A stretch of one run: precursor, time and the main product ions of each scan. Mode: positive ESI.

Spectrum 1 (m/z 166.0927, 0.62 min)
<moz>77.038 79.055 80.055 91.054 93.069 95.049 103.055 104.058 105.045 106.048 118.067 119.073 120.082 121.086</moz>
<RelativeIntensity>17 5 2 20 10 6 100 10 14 2 5 7 87 6</RelativeIntensity>

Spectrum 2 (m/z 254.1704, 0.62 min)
<moz>70.068 83.073 98.060 120.083 122.097 125.072 139.097 150.092 151.118 154.071 155.077 165.108 166.068 167.119 194.130 195.113 196.118 237.134 243.054</moz>
<RelativeIntensity>2 2 7 3 4 15 2 4 3 4 2 2 3 21 5 100 9 2 2</RelativeIntensity>

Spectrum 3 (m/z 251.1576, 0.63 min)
<moz>70.062 82.065 86.092 98.060 110.074 156.079 166.134 167.116 178.140 193.100 194.125 195.110 209.141 213.086 222.036 223.158</moz>
<RelativeIntensity>8 9 7 6 10 9 5 23 14 11 6 100 7 6 5 12</RelativeIntensity>

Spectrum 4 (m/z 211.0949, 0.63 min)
<moz>94.062 118.048 129.062 164.119 168.069 168.144 169.070 182.015 183.089 184.093 196.058 197.074 198.083</moz>
<RelativeIntensity>15 13 12 11 64 9 17 11 76 18 100 10 14</RelativeIntensity>

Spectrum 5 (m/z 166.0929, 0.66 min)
<moz>77.039 79.054 91.053 93.068 95.048 96.053 102.047 103.055 104.059 105.046 106.046 118.069 119.073 120.082 121.085</moz>
<RelativeIntensity>20 3 16 7 13 2 4 100 9 14 2 2 5 75 11</RelativeIntensity>

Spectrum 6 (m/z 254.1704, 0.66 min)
<moz>80.051 98.062 114.079 125.076 149.119 153.068 154.079 167.119 168.118 194.131 195.113 196.119 225.153 237.148</moz>
<RelativeIntensity>3 10 3 7 2 3 3 18 9 4 100 11 2 2</RelativeIntensity>

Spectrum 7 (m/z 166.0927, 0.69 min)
<moz>59.086 77.039 79.055 80.051 91.055 93.070 95.047 102.045 103.055 104.059 105.044 107.049 118.068 119.075 120.083 121.085 131.046 151.040 162.068</moz>
<RelativeIntensity>2 21 16 5 21 9 10 3 100 18 15 5 2 3 95 5 2 2 2</RelativeIntensity>

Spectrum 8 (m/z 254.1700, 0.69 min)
<moz>68.045 70.065 98.054 99.073 100.084 110.078 125.074 126.074 135.053 153.064 154.071 167.116 168.120 170.059 174.005 177.093 194.129 194.986 195.113 196.119 197.111 224.847</moz>
<RelativeIntensity>3 5 9 4 4 5 7 4 5 4 4 29 3 4 5 5 3 3 100 14 3 5</RelativeIntensity>

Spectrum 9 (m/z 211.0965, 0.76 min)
<moz>82.054 95.060 134.047 136.933 138.084 144.064 158.052 167.063 168.070 169.063 170.075 181.075 182.084 183.090 183.152 184.093 196.059 197.074</moz>
<RelativeIntensity>12 17 15 13 18 15 14 16 100 14 10 19 15 88 31 17 93 12</RelativeIntensity>

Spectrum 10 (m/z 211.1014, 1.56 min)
<moz>70.063 168.070 169.064 180.060 182.084 183.090 184.094 193.074 196.063</moz>
<RelativeIntensity>8 100 9 5 9 14 14 15 19</RelativeIntensity>

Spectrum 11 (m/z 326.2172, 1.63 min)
<moz>70.068 86.094 101.030 116.075 117.073 137.053 138.137 147.102 155.173 165.100 183.148 187.142 188.067 190.067 195.125 206.092 213.124 222.008 229.159 254.169 278.132</moz>
<RelativeIntensity>25 34 10 6 7 7 9 8 7 7 15 6 5 10 6 8 100 7 7 6 5</RelativeIntensity>

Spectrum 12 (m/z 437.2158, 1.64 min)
<moz>119.047 136.077 137.083 203.105 204.097 207.109 237.080 244.049 248.069 300.040 348.096 368.092</moz>
<RelativeIntensity>6 20 11 100 4 21 9 11 10 8 7 6</RelativeIntensity>

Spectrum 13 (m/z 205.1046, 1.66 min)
<moz>70.068 84.046 84.087 91.058 105.074 106.063 113.984 115.054 117.056 118.066 130.065 132.076 140.049 142.069 143.074 144.079 145.078 146.060 147.064 155.064 159.090 160.094 168.078 170.063 171.066 188.072 188.211 189.071</moz>
<RelativeIntensity>7 6 6 14 7 9 11 51 24 100 21 43 8 36 100 33 12 59 16 13 14 15 9 20 8 19 4 13</RelativeIntensity>

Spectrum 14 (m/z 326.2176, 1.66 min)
<moz>70.066 86.098 98.057 116.064 117.073 120.078 134.062 172.035 207.045 213.125 214.122 229.168 275.089 304.095 316.093</moz>
<RelativeIntensity>17 14 9 8 9 9 7 7 5 100 17 6 9 8 9</RelativeIntensity>

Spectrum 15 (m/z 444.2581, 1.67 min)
<moz>70.068 83.061 84.046 101.068 126.053 127.085 137.060 140.072 147.078 168.062 169.130 184.114 185.111 185.170 187.115 188.081 197.124 200.079 204.102 205.105 212.101 213.088 213.161 215.141 216.149 230.114 231.121 244.124 246.135 265.143 276.084 289.058 293.125 327.159 329.178 357.216</moz>
<RelativeIntensity>8 8 8 18 8 10 11 17 8 9 16 11 10 15 7 13 9 10 7 8 9 9 8 100 14 89 10 18 10 9 10 9 8 9 7 7</RelativeIntensity>

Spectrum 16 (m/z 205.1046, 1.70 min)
<moz>91.055 92.071 102.051 103.052 110.071 115.055 116.057 117.059 118.067 119.068 129.059 130.063 132.082 141.066 142.066 143.075 144.081 145.086 146.062 147.064 158.070 159.091 160.070 170.063 178.030 186.097 188.070 189.069</moz>
<RelativeIntensity>21 3 4 4 3 41 4 44 76 3 4 30 27 5 38 53 53 5 100 23 4 13 3 27 5 3 25 5</RelativeIntensity>

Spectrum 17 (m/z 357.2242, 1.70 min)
<moz>70.065 86.097 116.073 130.047 145.053 146.063 147.079 148.064 149.080 157.060 171.116 178.098 183.148 185.168 188.073 189.082 196.132 198.119 199.170 209.095 211.146 224.073 226.149 227.101 228.137 229.153 230.105 241.161 244.131 245.136 247.136 258.148 289.102 339.105 352.031 357.226</moz>
<RelativeIntensity>7 13 8 7 5 7 32 10 6 5 6 8 8 5 8 5 6 6 7 5 5 5 4 27 6 5 6 5 100 12 6 4 9 6 6 5</RelativeIntensity>

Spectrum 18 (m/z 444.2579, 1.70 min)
<moz>70.062 74.060 76.104 86.098 136.092 138.055 140.072 143.125 157.100 167.080 173.132 174.123 181.105 184.109 185.094 186.166 188.072 197.127 199.116 201.122 202.108 209.105 212.099 213.091 215.139 228.103 229.111 230.115 231.111 242.797 244.130 245.096 310.147 332.145 412.188 426.226</moz>
<RelativeIntensity>18 9 7 15 7 9 40 8 15 14 8 8 8 42 32 10 9 14 9 8 8 7 16 32 93 8 8 100 8 10 48 7 8 9 8 9</RelativeIntensity>

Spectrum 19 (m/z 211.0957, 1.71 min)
<moz>95.067 96.064 110.075 137.068 156.076 168.069 169.070 181.082 183.094 184.099 192.087 196.063 196.248 197.067 198.065</moz>
<RelativeIntensity>5 5 5 6 9 100 16 6 45 5 4 47 4 25 5</RelativeIntensity>

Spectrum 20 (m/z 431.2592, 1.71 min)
<moz>70.061 86.099 102.051 118.069 119.054 142.125 146.060 148.055 154.055 154.126 155.059 157.140 159.096 160.078 170.065 173.132 181.102 182.101 187.072 187.142 188.070 189.082 199.103 205.092 207.054 213.003 215.138 217.119 218.118 229.159 235.082 268.062 297.078 320.163 332.151 428.272</moz>
<RelativeIntensity>3 7 5 6 5 5 11 5 5 5 5 5 6 4 5 4 4 4 6 11 28 4 10 11 13 4 10 100 6 5 5 3 4 3 8 4</RelativeIntensity>

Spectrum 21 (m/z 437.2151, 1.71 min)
<moz>70.066 120.079 129.105 136.075 137.081 145.084 147.079 162.084 181.062 188.067 189.074 202.113 203.101 207.108 208.102 214.139 221.069 244.151 280.091 323.158 345.188 365.212</moz>
<RelativeIntensity>9 5 5 79 11 7 9 11 9 15 14 6 100 11 5 7 5 6 7 7 6 8</RelativeIntensity>

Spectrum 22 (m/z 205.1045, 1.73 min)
<moz>91.054 105.067 110.070 115.054 117.061 118.066 118.160 119.073 127.057 128.057 130.068 132.080 140.036 142.067 142.136 143.072 144.079 145.092 146.060 147.064 155.062 156.071 158.084 159.090 160.087 170.060 171.058 173.048 180.051 188.072 189.074</moz>
<RelativeIntensity>16 3 3 28 37 72 2 5 2 2 13 24 5 35 4 58 74 2 100 18 2 2 4 18 5 20 3 2 3 9 3</RelativeIntensity>

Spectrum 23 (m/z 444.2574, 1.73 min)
<moz>70.064 84.040 86.098 109.064 112.075 118.069 129.069 139.090 140.070 141.071 147.075 169.127 170.101 172.118 173.130 183.100 184.107 185.092 185.164 188.070 192.101 197.123 202.119 212.104 213.085 215.139 216.150 227.781 230.115 231.115 244.130 264.126 316.188 321.053 326.179 426.237</moz>
<RelativeIntensity>9 4 15 5 4 4 8 4 23 5 11 9 4 5 5 4 16 21 11 29 4 5 13 16 10 86 5 5 100 12 14 5 5 4 8 4</RelativeIntensity>

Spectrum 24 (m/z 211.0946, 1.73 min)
<moz>70.066 83.062 91.052 110.067 136.077 143.057 154.063 159.072 168.068 168.186 169.078 179.061 181.079 182.088 183.089 184.093 190.100 193.082 196.067 197.069</moz>
<RelativeIntensity>6 4 2 3 3 3 2 3 100 2 6 3 5 3 17 5 3 5 33 13</RelativeIntensity>

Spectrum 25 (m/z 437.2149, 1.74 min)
<moz>70.060 97.034 116.076 117.073 119.047 136.075 137.083 174.072 181.071 183.144 185.142 188.074 203.104 204.102 207.114 208.120 211.137 217.111 229.149 230.115 235.121 245.116 250.101 278.164 279.132 289.177 361.009 364.858 366.175 414.223</moz>
<RelativeIntensity>4 3 3 4 4 34 4 3 4 7 4 6 100 3 11 3 3 3 4 5 4 3 4 4 6 4 5 4 4 5</RelativeIntensity>

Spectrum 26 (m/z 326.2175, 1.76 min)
<moz>70.063 86.096 110.024 110.073 116.070 126.053 134.070 136.077 172.043 181.096 183.115 184.154 191.042 197.115 201.113 205.051 208.074 213.125 213.776 214.129 220.113 229.173 235.121 245.007 250.151 285.063</moz>
<RelativeIntensity>14 11 2 3 36 3 3 4 2 2 3 2 2 3 3 2 2 100 2 15 2 3 3 3 3 3</RelativeIntensity>

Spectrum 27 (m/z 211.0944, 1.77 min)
<moz>81.052 106.043 109.070 111.077 136.047 140.036 141.059 153.060 154.071 156.076 157.092 162.097 166.068 167.081 168.068 169.073 170.076 181.088 182.081 183.093 184.093 192.072 194.076 196.065 197.067 198.074 204.048 207.082 209.068</moz>
<RelativeIntensity>2 3 3 2 3 3 4 3 3 4 4 4 4 2 100 25 2 2 10 54 4 3 2 60 9 2 3 4 3</RelativeIntensity>

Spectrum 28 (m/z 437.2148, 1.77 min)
<moz>70.062 70.924 136.078 146.061 155.070 161.104 164.119 183.144 203.104 204.104 205.106 207.111 211.155 212.111 213.124 217.078 227.118 241.141 244.133 257.186 306.010 329.178 349.143 354.175 361.191 362.136 392.135 396.679 406.142 434.242</moz>
<RelativeIntensity>11 11 100 6 7 6 4 8 83 10 8 60 3 6 11 7 9 7 9 9 5 6 4 6 5 6 5 5 6 4</RelativeIntensity>

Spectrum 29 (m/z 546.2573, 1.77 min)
<moz>70.062 71.069 119.075 134.055 142.082 148.063 157.099 167.080 185.090 186.098 187.106 188.108 189.109 195.116 197.124 199.080 203.102 210.074 215.138 217.085 226.130 230.118 235.094 235.986 245.086 268.125 269.138 278.174 284.128 296.123 314.136 332.146 333.151 426.493 444.214 447.181</moz>
<RelativeIntensity>7 4 6 5 4 10 12 4 33 12 8 8 5 4 4 4 7 4 13 9 5 14 60 4 5 4 5 6 4 7 5 100 7 6 4 4</RelativeIntensity>

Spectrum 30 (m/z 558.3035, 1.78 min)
<moz>70.068 100.103 101.069 115.092 116.069 143.057 144.080 148.080 159.092 173.129 181.085 188.071 198.121 199.071 205.096 209.095 212.105 213.053 217.088 226.119 227.074 241.081 243.109 244.104 245.114 248.079 252.121 261.114 263.139 310.161 338.155 341.139 358.175 359.171 475.211 535.242</moz>
<RelativeIntensity>15 11 13 19 11 12 13 12 12 33 9 100 24 9 30 9 9 10 9 92 25 10 24 10 11 13 11 18 17 11 12 26 93 10 10 10</RelativeIntensity>

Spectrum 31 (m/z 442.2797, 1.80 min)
<moz>70.065 86.098 87.100 133.062 147.081 173.128 185.164 213.089 217.116 230.115 231.118 232.119 244.130 245.133 329.185</moz>
<RelativeIntensity>7 10 2 4 3 3 12 24 2 100 8 3 8 2 3</RelativeIntensity>

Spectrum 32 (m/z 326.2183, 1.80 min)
<moz>70.064 71.068 78.051 86.097 98.079 110.086 116.073 117.073 146.026 154.016 158.879 183.149 213.125 214.123 242.122 252.091 264.111 276.879</moz>
<RelativeIntensity>13 3 3 9 3 3 10 3 3 3 3 4 100 12 3 3 2 3</RelativeIntensity>

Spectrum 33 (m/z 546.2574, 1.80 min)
<moz>70.064 88.044 119.082 127.089 129.095 130.049 141.074 142.090 148.061 153.099 157.098 167.076 169.088 170.079 185.090 187.108 188.076 203.096 205.124 213.099 215.141 217.083 230.113 231.119 235.096 236.093 245.076 266.142 280.134 296.123 314.134 315.131 332.145 333.145 335.103 457.388</moz>
<RelativeIntensity>4 4 7 3 3 7 4 4 14 3 13 4 3 6 40 27 4 4 3 4 15 4 9 6 42 9 7 4 4 6 12 6 100 7 3 5</RelativeIntensity>

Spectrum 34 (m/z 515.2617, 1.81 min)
<moz>70.069 84.040 127.087 147.077 155.081 156.087 167.080 169.102 183.109 184.154 186.127 187.121 204.139 205.083 207.091 211.147 214.121 215.128 225.143 231.093 232.199 244.149 245.086 261.147 284.129 285.127 302.136 302.378 303.142 304.143 344.242 397.276 400.254 442.931 465.218 482.155</moz>
<RelativeIntensity>8 5 7 5 28 5 4 11 5 5 28 6 5 17 4 4 13 5 4 5 4 4 4 4 10 8 100 5 12 7 4 5 4 5 4 6</RelativeIntensity>

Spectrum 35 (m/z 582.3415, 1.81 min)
<moz>84.080 129.103 144.111 148.067 173.081 183.040 193.118 195.110 206.129 214.102 215.140 216.141 221.107 225.118 239.155 240.128 245.106 250.111 261.126 302.131 305.152 328.208 333.157 343.235 344.262 350.184 351.166 352.174 368.190 369.193 425.139 442.245 465.247 466.241 493.219 536.302</moz>
<RelativeIntensity>15 61 7 6 7 8 7 6 6 11 100 30 7 7 6 57 6 7 6 7 7 7 13 30 8 6 24 6 13 6 7 6 30 9 9 14</RelativeIntensity>

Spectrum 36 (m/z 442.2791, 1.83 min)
<moz>70.065 86.097 133.063 147.078 173.128 185.166 213.089 214.089 230.115 231.115 233.074 244.131</moz>
<RelativeIntensity>6 10 3 2 3 10 28 3 100 8 3 9</RelativeIntensity>

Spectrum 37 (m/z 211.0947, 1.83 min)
<moz>167.066 168.069 169.072 181.078 182.084 183.092 184.093 196.065 197.067</moz>
<RelativeIntensity>2 100 14 5 5 36 5 36 10</RelativeIntensity>

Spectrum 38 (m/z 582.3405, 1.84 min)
<moz>84.083 101.069 112.080 118.089 129.102 130.109 140.167 167.084 195.090 201.018 215.141 216.146 226.155 240.132 241.131 251.150 254.150 290.110 302.159 308.188 333.160 337.358 343.235 344.242 350.170 351.169 368.195 369.203 465.239 466.238 467.287 477.181 536.319 564.305 565.297 572.193</moz>
<RelativeIntensity>10 4 4 5 91 5 5 6 6 4 100 10 5 48 6 10 4 4 5 4 9 5 11 4 5 26 31 4 13 14 4 4 5 13 11 5</RelativeIntensity>

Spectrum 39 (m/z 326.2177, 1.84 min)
<moz>70.066 82.065 86.099 116.071 128.057 144.065 146.026 155.085 172.043 178.047 183.147 184.154 185.176 190.030 201.072 213.125 214.122 221.100 260.128 274.044 289.177 304.095 312.094</moz>
<RelativeIntensity>12 3 4 11 2 3 4 2 8 3 9 3 3 16 3 100 8 3 5 3 3 3 3</RelativeIntensity>

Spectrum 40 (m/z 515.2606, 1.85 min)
<moz>70.073 127.085 128.072 146.061 155.079 167.080 173.140 186.124 187.099 205.080 215.140 216.140 236.139 241.096 244.131 246.115 252.161 259.096 282.111 284.116 290.186 302.135 303.138 311.160 328.127 331.159 344.159 351.167 359.171 364.238 377.160 385.211 411.180 449.245 481.246 485.267</moz>
<RelativeIntensity>6 6 6 9 44 9 6 22 7 15 6 6 11 8 34 7 8 6 6 8 6 100 7 13 6 9 6 9 7 9 7 7 6 7 6 6</RelativeIntensity>

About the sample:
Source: Pseudomonas aeruginosa
Mass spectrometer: microTOF LC
Extract: ethyl acetate/methanol
Strain: PA14
Genotype: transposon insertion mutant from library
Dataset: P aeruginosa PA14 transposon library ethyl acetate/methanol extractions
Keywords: proteomics
